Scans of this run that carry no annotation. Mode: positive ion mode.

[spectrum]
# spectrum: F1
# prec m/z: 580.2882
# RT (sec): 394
86.104=8, 104.112=100, 162.027=12
162.950=11, 184.076=13, 216.982=29
228.979=8, 233.060=12, 254.998=29
268.017=6, 273.004=7, 331.217=10
419.177=8, 431.186=9, 437.191=13
438.207=10, 449.204=8, 467.209=9
475.208=11, 478.256=16, 496.270=16
534.290=13

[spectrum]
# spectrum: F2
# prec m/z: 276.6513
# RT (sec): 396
84.105=4, 86.102=8, 104.111=35
112.991=12, 130.990=5, 131.003=6
136.933=4, 154.944=4, 162.951=6
184.074=100, 185.080=6, 190.961=10
192.956=11, 198.971=13, 200.977=4
210.972=6, 216.977=25, 228.982=14
238.000=4, 244.025=6, 258.054=5
273.009=4

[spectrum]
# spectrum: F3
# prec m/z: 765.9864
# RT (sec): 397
104.111=77, 105.113=4, 184.076=8
459.248=11, 478.324=4, 496.340=21
497.335=4, 518.320=100, 519.324=25
520.327=6, 762.989=5, 763.976=4

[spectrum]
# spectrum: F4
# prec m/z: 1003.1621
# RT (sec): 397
104.111=22, 496.339=100, 497.337=25
498.343=5, 518.319=52, 519.326=6
520.325=4, 522.357=4, 544.342=6
991.647=4

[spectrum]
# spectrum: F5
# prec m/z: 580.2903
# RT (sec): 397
104.111=100, 105.115=10, 184.073=47
198.970=16, 216.980=41, 228.980=9
254.999=10, 258.112=9, 286.042=11
331.217=11, 437.200=15, 449.195=13
459.246=15, 467.202=15, 475.204=9
477.227=10, 478.258=43, 479.267=10
496.273=11, 496.335=10, 502.257=18
534.290=23

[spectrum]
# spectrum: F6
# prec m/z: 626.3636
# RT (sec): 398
86.101=6, 104.112=8, 106.068=12
122.064=44, 124.079=8, 140.074=28
143.068=6, 152.073=59, 170.081=10
184.074=7, 188.093=100, 189.098=8
206.104=13, 220.036=54, 250.048=8
276.063=46, 277.064=8, 524.306=6
542.324=66, 543.326=16, 544.334=6
572.333=8

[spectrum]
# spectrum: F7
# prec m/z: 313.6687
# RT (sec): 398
86.103=6, 104.112=29, 112.991=13
114.005=5, 125.002=9, 131.011=8
149.015=13, 167.020=6, 167.047=6
181.024=7, 184.075=100, 190.963=6
198.973=13, 216.981=27, 228.978=26
240.101=14, 246.984=7, 254.998=9
273.005=6, 283.936=6, 307.924=6
311.178=6

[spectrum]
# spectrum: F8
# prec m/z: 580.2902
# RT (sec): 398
86.100=8, 104.112=100, 184.075=71
194.997=7, 198.965=13, 216.977=20
240.101=12, 331.207=10, 438.197=9
449.191=12, 459.216=10, 467.209=12
475.215=23, 478.262=13, 479.267=10
496.280=11, 496.330=12, 502.258=14
534.287=21, 535.295=8, 544.276=8
580.292=13

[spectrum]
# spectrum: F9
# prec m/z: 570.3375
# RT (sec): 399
95.053=8, 104.111=59, 105.075=12
110.065=12, 112.078=7, 122.063=43
140.073=34, 141.073=8, 146.981=24
158.083=100, 176.089=34, 184.074=94
202.030=18, 220.037=52, 266.284=16
276.068=13, 277.065=9, 344.298=8
509.254=19, 510.253=10, 516.304=23
568.344=18

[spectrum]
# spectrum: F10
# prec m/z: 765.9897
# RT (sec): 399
86.093=5, 104.112=71, 129.105=6
184.075=27, 295.220=6, 351.176=5
415.284=5, 438.298=5, 459.246=5
496.332=37, 497.332=11, 518.261=6
518.321=100, 519.317=27, 520.306=9
529.308=5, 544.343=6, 567.151=5
607.335=5, 640.220=6, 688.294=6
699.221=6

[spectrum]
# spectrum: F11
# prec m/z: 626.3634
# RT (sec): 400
95.052=7, 104.112=12, 122.064=44
134.064=9, 140.073=16, 152.072=31
170.081=11, 184.072=21, 188.092=100
189.095=9, 206.104=18, 220.037=51
250.052=6, 276.065=35, 277.062=8
292.299=6, 524.311=6, 542.324=71
543.329=14, 544.327=12, 572.339=8
623.045=7

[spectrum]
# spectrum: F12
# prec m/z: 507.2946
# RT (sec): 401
97.107=6, 104.111=60, 109.098=7
149.136=9, 155.011=20, 184.074=83
195.003=18, 246.990=8, 313.266=7
337.274=60, 338.280=9, 339.290=13
445.271=10, 457.207=7, 461.256=10
475.211=100, 476.217=19, 478.336=7
493.220=29, 496.339=42, 497.345=7
504.332=7

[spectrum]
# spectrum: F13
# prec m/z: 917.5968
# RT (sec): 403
104.111=6, 198.052=4, 266.285=5
284.295=4, 308.290=5, 339.288=60
340.288=17, 419.257=5, 438.295=53
439.302=15, 440.304=4, 460.281=11
462.297=17, 463.297=12, 480.306=100
481.311=26, 482.260=11, 482.359=19
483.353=9, 518.319=4, 522.352=10
544.342=5

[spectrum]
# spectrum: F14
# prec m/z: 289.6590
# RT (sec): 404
86.101=10, 95.090=8, 104.111=25
112.997=8, 125.001=13, 139.023=9
157.019=11, 162.953=15, 172.954=17
174.992=11, 184.074=100, 185.077=14
190.966=16, 213.036=9, 214.944=24
216.978=42, 217.989=11, 225.998=10
240.099=20, 246.954=11, 256.007=42
270.973=14

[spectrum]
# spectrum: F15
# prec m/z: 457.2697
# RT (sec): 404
98.988=4, 104.109=5, 130.125=3
146.001=5, 155.011=16, 176.992=30
195.002=4, 229.049=4, 266.277=4
313.277=5, 337.265=3, 362.234=3
399.227=15, 402.216=3, 417.237=100
418.229=6, 420.221=4, 451.204=6
452.233=4, 455.305=5

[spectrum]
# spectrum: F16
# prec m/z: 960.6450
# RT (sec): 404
104.111=8, 184.075=12, 504.347=3
522.354=100, 523.356=32, 524.362=7
544.336=6

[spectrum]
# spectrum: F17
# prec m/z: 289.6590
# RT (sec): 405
104.111=19, 112.994=8, 125.002=15
131.003=8, 136.935=10, 149.010=10
167.027=7, 167.046=8, 181.028=14
184.075=100, 185.079=11, 198.966=13
214.941=25, 216.979=7, 228.981=25
240.098=13, 244.027=9, 246.990=8
256.004=19, 258.006=8, 270.968=13
274.015=10

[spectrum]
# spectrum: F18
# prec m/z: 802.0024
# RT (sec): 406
86.100=9, 88.044=7, 104.112=75
104.133=7, 140.069=10, 184.074=8
195.134=7, 415.330=6, 462.299=8
464.304=6, 480.333=9, 485.268=15
502.322=23, 503.328=21, 504.341=21
518.313=7, 522.355=33, 523.352=13
541.829=7, 544.336=100, 545.340=20
799.405=9

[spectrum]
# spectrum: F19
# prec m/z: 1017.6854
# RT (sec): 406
86.106=5, 104.111=52, 184.076=30
438.291=5, 459.253=4, 480.341=9
485.267=5, 495.370=4, 496.338=62
497.337=18, 502.323=11, 518.307=7
519.305=5, 520.331=3, 522.354=100
523.355=34, 524.351=6, 544.336=97
545.342=21, 546.333=4, 566.326=4
1017.682=19

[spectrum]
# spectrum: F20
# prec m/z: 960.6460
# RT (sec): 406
104.111=29, 184.074=17, 339.287=5
443.253=3, 463.291=3, 480.342=41
481.351=12, 482.356=4, 502.325=9
503.321=3, 504.336=7, 518.312=4
522.282=4, 522.352=100, 523.355=43
524.358=6, 544.336=18, 545.351=4

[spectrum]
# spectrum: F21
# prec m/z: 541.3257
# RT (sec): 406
104.111=51, 146.984=8, 339.289=5
485.261=100, 486.267=10, 539.316=3

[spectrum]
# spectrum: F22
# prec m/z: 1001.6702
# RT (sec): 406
104.110=9, 184.075=6, 185.078=3
480.344=36, 481.348=6, 482.344=4
485.258=7, 496.335=7, 502.322=6
518.320=7, 522.353=100, 523.354=26
524.358=8, 544.333=30, 545.333=12

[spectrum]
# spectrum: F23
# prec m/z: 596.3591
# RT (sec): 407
104.111=36, 122.065=27, 135.122=4
137.060=3, 140.073=17, 143.006=4
146.984=13, 158.085=27, 176.991=5
184.075=100, 185.077=5, 211.146=3
217.014=4, 220.037=25, 222.074=5
276.064=11, 337.254=11, 339.291=5
462.262=10, 463.272=4, 542.317=17
543.314=5

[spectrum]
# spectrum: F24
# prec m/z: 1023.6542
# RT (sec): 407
104.112=25, 184.077=9, 438.295=9
480.272=5, 480.351=12, 485.241=12
496.328=12, 497.323=7, 502.329=23
503.326=6, 518.320=8, 522.267=5
522.310=6, 522.351=19, 524.233=6
544.339=100, 545.335=17, 546.345=7
548.331=6, 783.406=6, 905.581=6
982.606=5

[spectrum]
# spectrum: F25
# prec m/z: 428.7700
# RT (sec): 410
97.111=69, 104.095=59, 169.095=65
174.950=57, 184.075=76, 187.998=59
189.170=58, 217.082=61, 228.979=67
236.952=67, 237.103=58, 240.093=100
240.141=85, 273.001=72, 281.176=75
299.198=76, 314.064=73, 316.066=76
353.202=81, 355.175=60, 356.100=62
367.214=57

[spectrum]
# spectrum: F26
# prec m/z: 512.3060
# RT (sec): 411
104.111=64, 184.075=100, 240.099=7
246.990=7, 251.029=6, 292.302=12
310.306=7, 327.286=8, 328.289=10
337.268=9, 339.296=11, 340.290=9
459.221=21, 460.220=6, 461.237=5
475.203=8, 477.213=6, 492.337=6
504.335=8, 509.298=7, 509.368=8
510.364=17

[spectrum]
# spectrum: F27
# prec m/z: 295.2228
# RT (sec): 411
79.061=6, 87.972=7, 105.083=6
109.107=8, 116.009=6, 127.029=7
136.928=20, 146.960=6, 154.905=6
154.943=12, 172.954=22, 176.963=6
177.010=5, 190.963=100, 192.958=13
195.968=9, 198.967=10, 208.970=7
212.984=6, 222.078=7, 228.981=8

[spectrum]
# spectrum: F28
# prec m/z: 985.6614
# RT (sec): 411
104.110=8, 184.075=11, 459.250=3
464.313=13, 496.330=4, 505.325=4
518.313=5, 520.335=6, 522.267=3
522.354=100, 523.361=23, 544.332=6

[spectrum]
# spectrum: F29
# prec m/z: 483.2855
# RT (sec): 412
104.110=6, 146.004=4, 176.994=18
184.075=6, 228.980=6, 240.100=4
292.296=4, 310.313=4, 313.271=15
425.246=6, 443.251=100, 444.257=4
459.216=19, 460.220=4, 477.224=5
480.343=7, 481.287=5, 481.328=6

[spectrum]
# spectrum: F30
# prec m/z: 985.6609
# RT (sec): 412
104.112=17, 184.074=23, 247.096=3
310.308=4, 318.947=3, 443.246=4
459.209=5, 464.312=24, 465.323=6
504.355=4, 509.386=4, 510.342=9
518.318=18, 519.318=6, 520.338=4
522.353=100, 523.355=30, 524.353=8
530.355=5, 544.331=6, 545.324=3
808.607=3

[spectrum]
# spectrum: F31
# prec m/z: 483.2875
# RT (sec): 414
104.111=21, 155.011=7, 165.165=4
176.996=24, 182.030=5, 184.074=12
195.007=6, 240.101=5, 310.269=9
313.274=61, 314.275=19, 339.286=17
340.293=4, 341.297=4, 363.277=5
425.246=15, 426.244=4, 443.251=100
444.255=5, 480.294=5, 480.345=12
481.290=28

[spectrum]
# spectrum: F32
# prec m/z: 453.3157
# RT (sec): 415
95.095=3, 104.109=5, 114.971=2
115.039=25, 115.979=3, 124.999=4
131.004=3, 136.135=3, 145.030=3
155.012=4, 161.135=2, 164.020=2
173.073=2, 184.069=8, 228.984=2
280.297=8, 299.162=2, 313.279=4
325.173=2, 361.272=11, 415.301=3
453.315=100

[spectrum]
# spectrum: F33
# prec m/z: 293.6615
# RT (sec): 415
86.103=24, 98.989=11, 104.112=44
124.999=14, 136.934=7, 147.120=10
149.015=11, 162.946=7, 167.023=10
172.953=20, 180.961=14, 181.029=10
184.075=100, 190.963=7, 198.966=14
210.967=9, 216.978=52, 224.107=9
226.013=7, 228.974=18, 240.102=11
246.984=11

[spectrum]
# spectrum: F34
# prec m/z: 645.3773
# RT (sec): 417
104.112=7, 122.067=7, 123.064=4
140.075=10, 152.073=17, 153.072=3
170.084=7, 188.094=51, 206.103=11
207.107=3, 220.041=12, 276.060=6
294.069=8, 295.081=4, 324.085=4
341.303=100, 342.302=17, 343.302=4
542.314=11, 543.338=3, 560.332=26
561.329=7

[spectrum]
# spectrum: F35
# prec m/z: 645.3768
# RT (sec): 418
92.054=4, 106.070=4, 122.066=5
140.072=10, 152.072=14, 170.084=7
188.093=37, 206.089=4, 206.106=4
220.036=7, 224.115=5, 267.271=4
294.075=10, 324.082=4, 341.302=100
342.310=20, 489.290=3, 542.304=8
560.334=16, 561.338=6, 590.339=3
627.454=4

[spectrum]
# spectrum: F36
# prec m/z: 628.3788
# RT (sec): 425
92.056=5, 122.065=22, 123.066=6
134.066=5, 140.073=22, 144.093=5
152.074=19, 153.076=7, 170.087=16
188.092=100, 206.106=9, 220.039=20
221.033=6, 260.020=5, 264.982=6
276.060=31, 277.066=9, 306.067=6
339.285=5, 544.343=24, 545.350=5
546.346=6

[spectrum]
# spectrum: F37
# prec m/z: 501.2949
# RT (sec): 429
164.011=4, 195.006=5, 341.302=14
443.254=15, 461.261=100, 462.264=5
477.225=5, 499.382=3

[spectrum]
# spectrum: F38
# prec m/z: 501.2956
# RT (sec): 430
164.008=3, 195.004=4, 341.302=14
443.252=15, 461.261=100, 462.262=6
495.241=4, 499.373=5

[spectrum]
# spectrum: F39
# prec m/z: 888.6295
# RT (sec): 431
198.052=4, 216.064=8, 310.306=9
341.302=41, 342.305=12, 343.311=4
421.262=9, 429.288=5, 440.250=5
464.312=23, 465.247=3, 466.321=4
479.301=5, 479.334=5, 481.270=3
482.320=100, 483.214=3, 483.320=20
484.339=3, 487.347=5, 611.873=3

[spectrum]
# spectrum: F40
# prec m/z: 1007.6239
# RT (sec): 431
104.110=6, 184.076=10, 339.295=3
341.308=16, 342.303=5, 421.266=5
462.263=6, 464.312=9, 465.312=7
482.320=55, 483.327=11, 484.332=3
504.311=4, 506.353=4, 523.359=4
524.364=100, 525.372=30, 526.309=10
526.383=5, 546.345=4

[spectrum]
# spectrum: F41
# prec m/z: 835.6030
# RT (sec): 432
104.110=32, 131.075=6, 176.036=7
184.072=24, 229.144=6, 238.132=5
244.163=6, 263.082=5, 341.296=15
405.204=5, 429.291=100, 430.297=48
447.307=28, 448.310=12, 471.247=5
491.261=5, 524.366=13, 546.350=11
547.357=18, 620.737=5, 627.099=5
742.747=6

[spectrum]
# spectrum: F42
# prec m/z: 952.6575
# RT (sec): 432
104.111=11, 487.281=6, 546.351=100
547.355=27, 548.359=3

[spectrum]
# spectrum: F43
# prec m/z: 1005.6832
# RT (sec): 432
104.111=14, 341.304=5, 482.317=5
524.369=100, 525.376=31, 526.383=5
546.348=19, 547.350=4

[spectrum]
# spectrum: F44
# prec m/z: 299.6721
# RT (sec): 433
86.104=9, 102.931=5, 104.110=33
112.994=12, 125.004=8, 131.007=6
136.927=8, 150.039=7, 162.946=11
167.028=11, 172.958=9, 180.960=9
184.074=100, 190.963=9, 198.975=8
210.970=8, 216.979=15, 228.976=14
240.102=8, 244.025=7, 246.991=9
276.049=6

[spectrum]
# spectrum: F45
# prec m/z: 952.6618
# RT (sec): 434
104.110=24, 487.269=7, 488.279=4
524.371=10, 546.350=100, 547.348=25
548.351=9

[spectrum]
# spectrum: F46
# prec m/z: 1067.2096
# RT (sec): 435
104.112=8, 524.361=48, 525.369=16
526.373=4, 546.277=3, 546.348=100
547.355=17

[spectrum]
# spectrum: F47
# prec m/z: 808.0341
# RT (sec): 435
89.065=4, 104.112=43, 105.113=4
184.076=25, 487.288=7, 506.359=6
524.370=42, 525.292=4, 525.371=10
526.374=4, 526.409=3, 546.352=100
547.353=34, 548.363=5, 804.536=3
805.028=3, 805.524=6

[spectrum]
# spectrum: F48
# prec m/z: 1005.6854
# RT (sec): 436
104.112=20, 105.109=5, 141.095=5
184.071=6, 335.128=4, 341.315=9
421.267=12, 464.306=5, 482.324=15
483.322=6, 487.288=5, 524.270=4
524.363=100, 525.374=25, 526.372=8
527.318=4, 533.279=6, 546.348=24
547.349=10, 615.181=6, 633.368=4
644.007=5

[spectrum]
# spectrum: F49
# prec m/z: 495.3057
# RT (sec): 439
98.989=17, 104.113=16, 116.079=3
124.999=6, 136.933=3, 155.013=39
163.016=4, 173.021=8, 180.097=4
184.043=5, 184.075=100, 185.075=4
195.073=3, 213.161=5, 303.090=3
313.276=3, 426.256=3, 430.274=4
471.241=3, 475.208=3, 493.332=3
495.301=13

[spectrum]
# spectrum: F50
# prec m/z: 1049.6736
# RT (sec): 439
88.047=4, 104.110=42, 184.065=4
242.040=5, 316.150=4, 341.303=23
342.300=4, 383.174=4, 421.271=13
447.304=5, 508.290=5, 524.369=100
525.372=33, 526.312=27, 526.364=6
527.318=5, 546.350=7, 547.363=8
550.287=5, 572.359=8, 623.324=4
1047.739=9

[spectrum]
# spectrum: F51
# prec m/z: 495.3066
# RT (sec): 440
98.989=47, 104.115=11, 119.088=8
125.005=9, 136.039=5, 140.075=5
149.134=7, 155.012=27, 173.025=6
184.075=100, 185.077=5, 186.080=9
205.060=6, 207.096=4, 213.163=5
229.044=5, 246.996=5, 287.187=4
313.269=5, 359.248=5, 404.830=5
495.300=8

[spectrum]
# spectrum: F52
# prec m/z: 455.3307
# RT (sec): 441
109.104=4, 110.077=4, 115.041=23
140.927=3, 161.045=4, 165.029=3
179.115=4, 194.091=3, 228.982=5
259.077=4, 307.146=3, 362.278=3
363.286=9, 365.135=4, 391.171=3
410.255=3, 455.331=100

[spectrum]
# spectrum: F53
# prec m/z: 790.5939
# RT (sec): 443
184.074=20, 346.267=3, 466.310=8
467.231=4, 467.311=100, 468.315=35

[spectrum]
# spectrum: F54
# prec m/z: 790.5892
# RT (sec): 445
109.109=3, 135.009=5, 147.098=3
169.135=3, 184.075=28, 185.078=7
229.145=5, 341.310=4, 346.267=6
347.275=6, 445.275=7, 465.301=3
466.295=12, 467.312=100, 468.314=32
469.330=11, 487.205=3, 488.316=6

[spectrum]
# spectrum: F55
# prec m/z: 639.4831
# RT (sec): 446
86.102=4, 140.070=5, 147.099=4
184.074=7, 195.088=4, 239.118=5
321.206=6, 337.129=5, 339.220=39
340.223=10, 341.216=12, 346.272=12
355.242=7, 357.229=100, 358.234=17
359.228=5, 375.242=34, 376.228=4
429.471=5, 479.252=5, 526.288=5
639.474=10

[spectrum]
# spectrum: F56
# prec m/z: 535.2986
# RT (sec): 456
104.111=19, 119.088=8, 121.104=6
123.045=8, 135.006=10, 145.091=6
163.031=7, 176.993=16, 184.074=100
189.130=6, 195.000=8, 204.977=10
243.004=6, 259.019=5, 341.312=16
365.126=6, 459.216=6, 520.368=5
535.305=8

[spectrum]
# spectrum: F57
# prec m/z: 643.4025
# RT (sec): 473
165.094=5, 333.237=7, 335.261=18
341.178=100, 342.179=17

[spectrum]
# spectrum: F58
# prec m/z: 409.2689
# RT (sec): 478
81.078=12, 95.094=5, 97.103=6
97.971=5, 113.004=100, 123.045=9
136.959=5, 137.032=7, 139.019=9
152.074=5, 162.967=5, 169.027=69
177.097=5, 181.089=6, 196.993=7
251.040=6, 255.065=5, 265.186=5
295.189=5, 324.187=5, 335.186=12
336.190=6

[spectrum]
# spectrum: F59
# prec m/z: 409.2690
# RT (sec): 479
94.994=13, 95.088=13, 97.070=5
102.062=5, 104.055=12, 107.091=6
113.004=100, 115.006=5, 135.004=7
139.020=5, 169.025=29, 177.058=5
184.077=6, 189.129=5, 199.068=6
202.010=5, 230.993=5, 259.043=5
261.003=5, 266.925=5, 319.185=5
335.192=8

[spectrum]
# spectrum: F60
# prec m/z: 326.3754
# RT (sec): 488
184.207=7, 186.222=81, 187.225=10
326.376=100

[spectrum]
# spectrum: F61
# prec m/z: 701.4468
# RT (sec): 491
184.074=46, 373.210=100, 374.213=20

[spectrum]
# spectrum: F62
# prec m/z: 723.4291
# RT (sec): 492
177.112=3, 184.075=24, 367.192=5
373.209=100, 374.211=18, 542.487=3

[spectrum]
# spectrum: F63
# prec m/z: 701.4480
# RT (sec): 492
103.081=4, 184.075=100, 185.076=4
205.146=3, 373.210=72, 374.217=16

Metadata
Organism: Mus musculus
Acquired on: maXis 4G
Preparation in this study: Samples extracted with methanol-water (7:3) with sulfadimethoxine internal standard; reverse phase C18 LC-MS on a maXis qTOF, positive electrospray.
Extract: methanol-water (7:3)
Treatment: PLT bile acid gavage
Material: caecum
Data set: Bile acids gavage experiment
Tags: bile acids, mice
